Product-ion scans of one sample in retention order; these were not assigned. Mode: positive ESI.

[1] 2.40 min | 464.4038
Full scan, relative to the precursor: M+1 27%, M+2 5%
60.083 → 72; 71.076 → 36; 86.099 → 200; 125.003 → 143; 184.077 → 216; 253.300 → 72; 341.019 → 72; 343.020 → 72; 462.394 → 280; 464.403 → 999

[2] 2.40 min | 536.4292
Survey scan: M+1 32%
104.111 → 306; 147.069 → 505; 181.033 → 262; 184.077 → 152; 240.094 → 152; 281.063 → 999; 341.032 → 301; 415.048 → 404; 464.394 → 152; 503.136 → 190

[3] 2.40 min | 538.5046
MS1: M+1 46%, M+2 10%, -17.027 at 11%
85.033 → 158; 86.095 → 95; 104.106 → 63; 147.073 → 63; 184.075 → 63; 281.070 → 63; 282.068 → 95; 283.055 → 95; 536.425 → 664; 538.501 → 999

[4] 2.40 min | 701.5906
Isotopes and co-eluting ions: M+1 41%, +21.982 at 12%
184.081 → 999; 701.588 → 122

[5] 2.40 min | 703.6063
184.079 → 999; 703.607 → 153

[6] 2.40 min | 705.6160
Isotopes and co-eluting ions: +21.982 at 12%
184.079 → 999; 703.607 → 47

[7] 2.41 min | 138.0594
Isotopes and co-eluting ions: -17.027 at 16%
41.039 → 333; 59.083 → 333; 67.048 → 333; 69.038 → 333; 77.022 → 333; 78.037 → 333; 80.049 → 333; 81.046 → 333; 95.071 → 666; 96.049 → 999

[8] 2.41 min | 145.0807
62.929 → 140; 91.058 → 363; 103.960 → 41; 117.060 → 41; 118.068 → 999; 131.966 → 41; 145.079 → 179

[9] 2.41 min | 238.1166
103.057 → 52; 120.084 → 999

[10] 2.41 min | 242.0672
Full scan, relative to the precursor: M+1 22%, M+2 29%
118.069 → 143; 119.075 → 84; 120.089 → 79; 154.046 → 999

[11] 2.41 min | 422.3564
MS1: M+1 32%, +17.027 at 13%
60.079 → 48; 86.101 → 143; 125.003 → 190; 135.082 → 95; 154.049 → 190; 184.079 → 95; 223.143 → 95; 229.151 → 95; 362.777 → 95; 422.356 → 999

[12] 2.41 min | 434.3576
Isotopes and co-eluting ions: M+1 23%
60.081 → 60; 71.078 → 13; 83.086 → 13; 86.099 → 254; 104.114 → 13; 125.000 → 140; 166.072 → 19; 184.081 → 223; 422.365 → 13; 434.357 → 999

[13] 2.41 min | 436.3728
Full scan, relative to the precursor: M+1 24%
60.082 → 42; 62.973 → 8; 86.099 → 186; 98.987 → 17; 125.005 → 196; 149.032 → 25; 166.066 → 17; 184.083 → 132; 434.363 → 183; 436.371 → 999

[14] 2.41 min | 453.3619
73.074 → 54; 120.084 → 617; 121.086 → 552; 125.002 → 163; 279.186 → 271; 280.185 → 109; 322.264 → 163; 435.350 → 999; 436.374 → 618; 453.361 → 916

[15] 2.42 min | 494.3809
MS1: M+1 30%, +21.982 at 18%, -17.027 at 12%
44.050 → 393; 86.096 → 98; 104.115 → 98; 238.037 → 197; 322.370 → 491; 340.381 → 295; 420.345 → 197; 453.376 → 197; 476.385 → 197; 494.377 → 999

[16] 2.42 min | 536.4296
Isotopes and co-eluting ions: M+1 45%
86.099 → 75; 104.111 → 131; 147.074 → 70; 181.030 → 35; 240.114 → 52; 281.061 → 288; 326.984 → 35; 415.055 → 102; 503.143 → 35; 536.429 → 999

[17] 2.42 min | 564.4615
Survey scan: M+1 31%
89.062 → 102; 104.111 → 255; 175.100 → 102; 181.028 → 102; 184.085 → 153; 240.103 → 153; 281.066 → 102; 415.052 → 102; 536.432 → 974; 564.466 → 999

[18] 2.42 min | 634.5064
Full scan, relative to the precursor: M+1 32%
184.081 → 999; 564.463 → 167; 634.508 → 420

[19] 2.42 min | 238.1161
103.058 → 44; 120.084 → 999

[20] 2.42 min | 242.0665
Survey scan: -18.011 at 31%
118.068 → 99; 119.076 → 60; 120.084 → 142; 154.048 → 999

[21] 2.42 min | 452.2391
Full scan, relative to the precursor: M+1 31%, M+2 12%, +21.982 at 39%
120.083 → 999; 154.049 → 48; 174.066 → 48; 279.182 → 182

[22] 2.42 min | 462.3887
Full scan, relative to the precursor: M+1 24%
60.084 → 96; 86.098 → 96; 120.086 → 160; 125.006 → 128; 147.068 → 64; 166.063 → 64; 184.075 → 181; 279.179 → 96; 341.032 → 96; 462.383 → 999

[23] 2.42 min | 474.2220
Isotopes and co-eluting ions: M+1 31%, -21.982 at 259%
102.924 → 58; 147.115 → 58; 165.066 → 58; 184.072 → 115; 188.080 → 115; 315.121 → 115; 341.027 → 173; 361.141 → 999; 462.386 → 332; 474.219 → 799

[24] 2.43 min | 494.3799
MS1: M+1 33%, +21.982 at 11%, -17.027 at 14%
44.050 → 345; 104.109 → 172; 155.012 → 259; 184.079 → 172; 240.112 → 172; 322.360 → 558; 339.301 → 172; 340.371 → 574; 476.379 → 345; 494.383 → 999

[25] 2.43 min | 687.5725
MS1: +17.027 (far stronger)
86.100 → 44; 184.077 → 999; 431.103 → 44; 506.395 → 44; 687.581 → 138

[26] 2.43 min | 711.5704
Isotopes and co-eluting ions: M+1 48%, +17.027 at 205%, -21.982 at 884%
86.107 → 43; 184.081 → 973; 185.085 → 87; 528.487 → 173; 548.504 → 130; 652.494 → 582; 671.579 → 173; 689.591 → 645; 697.556 → 87; 711.574 → 999

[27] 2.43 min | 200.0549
54.986 → 184; 82.996 → 92; 86.098 → 92; 91.117 → 184; 98.061 → 92; 98.979 → 999; 109.083 → 92; 119.078 → 275; 146.918 → 92; 154.046 → 184

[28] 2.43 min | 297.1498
81.046 → 400; 98.978 → 400; 120.089 → 400; 122.076 → 999; 123.083 → 999; 124.089 → 400; 136.067 → 400; 238.110 → 599; 281.066 → 400; 297.151 → 400

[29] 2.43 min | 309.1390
59.062 → 300; 70.069 → 120; 74.006 → 120; 87.031 → 120; 91.058 → 240; 100.047 → 180; 128.056 → 999; 136.080 → 240; 174.070 → 628; 263.132 → 240

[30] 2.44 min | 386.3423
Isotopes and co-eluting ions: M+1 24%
60.081 → 79; 71.086 → 79; 85.030 → 999; 136.065 → 482; 174.062 → 79; 275.211 → 79; 293.189 → 118; 311.906 → 79; 327.261 → 158; 386.340 → 600

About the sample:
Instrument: ABI Sciex 6600 TripleTOF
Run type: pooled QC
Sample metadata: treatment: quality control; material: Breast cancer cells; chromatography: Reversed phase; ACQUITY UPLC BEH Amide (100 x 2.1mm,1.7um); sample source: MCF-7 cell
Study: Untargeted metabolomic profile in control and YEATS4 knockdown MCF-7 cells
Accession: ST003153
